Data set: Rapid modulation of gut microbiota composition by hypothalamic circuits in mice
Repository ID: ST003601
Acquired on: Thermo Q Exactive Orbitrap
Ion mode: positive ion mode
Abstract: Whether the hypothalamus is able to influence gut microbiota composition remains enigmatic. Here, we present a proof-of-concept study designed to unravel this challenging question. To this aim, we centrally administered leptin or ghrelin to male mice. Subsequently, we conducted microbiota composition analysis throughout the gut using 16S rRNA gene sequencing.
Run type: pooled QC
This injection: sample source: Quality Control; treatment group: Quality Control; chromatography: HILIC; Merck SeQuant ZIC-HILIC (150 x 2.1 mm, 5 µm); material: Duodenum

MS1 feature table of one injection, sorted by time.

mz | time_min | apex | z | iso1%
95.063 | 0.10 | 4.9e4 | - | -
60.081 | 0.16 | 3.4e5 | - | -
123.055 | 0.21 | 5.2e5 | - | -
81.042 | 0.21 | 1.1e5 | - | -
146.980 | 0.49 | 1.3e6 | - | -
60.045 | 0.49 | 3.8e5 | - | -
95.056 | 0.49 | 4.5e4 | - | -
348.289 | 0.49 | 4.1e4 | - | -
130.065 | 0.49 | 2.5e4 | - | -
74.096 | 0.54 | 1.1e6 | - | -
105.042 | 0.54 | 1.0e6 | - | -
64.016 | 0.54 | 9.4e5 | - | -
165.077 | 0.54 | 8.3e5 | - | -
72.081 | 0.54 | 7.5e5 | - | -
123.055 | 0.54 | 5.2e5 | - | -
115.070 | 0.54 | 4.1e5 | - | -
60.081 | 0.54 | 3.4e5 | - | -
67.042 | 0.54 | 3.1e5 | - | -
62.060 | 0.54 | 2.8e5 | - | -
61.040 | 0.54 | 2.6e5 | - | -
131.081 | 0.54 | 3.7e4 | - | -
229.154 | 0.54 | 3.5e4 | - | -
192.077 | 0.54 | 3.4e4 | - | -
137.050 | 0.54 | 2.4e4 | - | -
212.139 | 0.54 | 2.4e4 | - | -
87.055 | 0.60 | 3.9e4 | - | -
81.026 | 0.60 | 3.7e4 | - | -
146.980 | 0.70 | 1.2e6 | - | -
74.096 | 0.70 | 8.6e5 | - | -
115.070 | 0.70 | 3.1e5 | - | -
158.154 | 0.70 | 2.5e4 | - | -
81.049 | 0.81 | 3.5e4 | - | -
312.289 | 0.87 | 1.2e5 | - | -
372.310 | 0.92 | 8.0e5 | - | -
369.351 | 0.92 | 7.6e5 | - | -
355.284 | 0.92 | 7.0e5 | - | -
279.232 | 0.92 | 1.8e5 | - | -
200.165 | 0.92 | 1.2e5 | - | -
171.149 | 0.98 | 1.3e6 | - | -
224.186 | 0.98 | 1.0e6 | - | -
388.183 | 0.98 | 6.0e5 | - | -
139.112 | 0.98 | 5.1e5 | - | -
212.128 | 0.98 | 5.0e5 | - | -
180.102 | 0.98 | 4.7e5 | - | -
251.185 | 0.98 | 4.2e5 | - | -
424.305 | 0.98 | 4.2e5 | - | -
121.065 | 0.98 | 3.9e5 | - | -
337.237 | 0.98 | 2.5e5 | - | -
324.289 | 0.98 | 2.5e5 | - | -
339.253 | 0.98 | 1.7e5 | - | -
216.196 | 0.98 | 1.7e5 | - | -
226.165 | 0.98 | 1.4e5 | - | -
105.070 | 0.98 | 1.4e5 | - | -
118.065 | 0.98 | 1.2e5 | - | -
335.221 | 0.98 | 1.1e5 | - | -
209.138 | 0.98 | 1.1e5 | - | -
143.107 | 0.98 | 1.1e5 | - | -
280.263 | 0.98 | 9.6e4 | - | -
83.049 | 0.98 | 9.5e4 | - | -
182.139 | 0.98 | 7.2e4 | - | -
175.132 | 0.98 | 6.9e4 | - | -
326.305 | 0.98 | 6.0e4 | - | -
140.107 | 1.04 | 1.3e6 | - | -
137.046 | 1.04 | 1.1e6 | - | -
84.057 | 1.04 | 1.1e6 | - | -
60.045 | 1.04 | 9.9e5 | - | -
102.091 | 1.04 | 8.4e5 | - | -
261.127 | 1.04 | 8.4e5 | - | -
256.175 | 1.04 | 7.1e5 | - | -
130.050 | 1.04 | 5.5e5 | - | -
239.149 | 1.04 | 4.8e5 | - | -
344.228 | 1.04 | 3.8e5 | - | -
219.080 | 1.04 | 3.4e5 | - | -
291.170 | 1.04 | 3.2e5 | - | -
115.087 | 1.04 | 3.1e5 | - | -
388.254 | 1.04 | 3.0e5 | 1 | 30
476.307 | 1.04 | 2.3e5 | - | -
520.331 | 1.04 | 2.2e5 | - | -
307.165 | 1.04 | 2.2e5 | - | -
321.147 | 1.04 | 2.1e5 | - | -
208.133 | 1.04 | 2.0e5 | - | -
358.233 | 1.04 | 1.8e5 | - | -
259.165 | 1.04 | 1.5e5 | - | -
101.071 | 1.04 | 1.5e5 | - | -
154.086 | 1.04 | 1.4e5 | - | -
191.085 | 1.04 | 1.2e5 | - | -
214.180 | 1.04 | 1.2e5 | - | -
171.076 | 1.04 | 1.1e5 | - | -
372.292 | 1.04 | 8.7e4 | - | -
330.202 | 1.04 | 8.3e4 | - | -
165.112 | 1.04 | 7.5e4 | - | -
186.149 | 1.04 | 6.9e4 | - | -
564.359 | 1.04 | 6.2e4 | - | -
279.137 | 1.10 | 1.2e6 | - | -
212.149 | 1.10 | 8.4e5 | - | -
149.074 | 1.10 | 7.5e5 | - | -
151.096 | 1.10 | 6.0e5 | - | -
168.123 | 1.10 | 4.6e5 | - | -
181.133 | 1.10 | 2.1e5 | - | -
284.185 | 1.10 | 9.1e4 | - | -
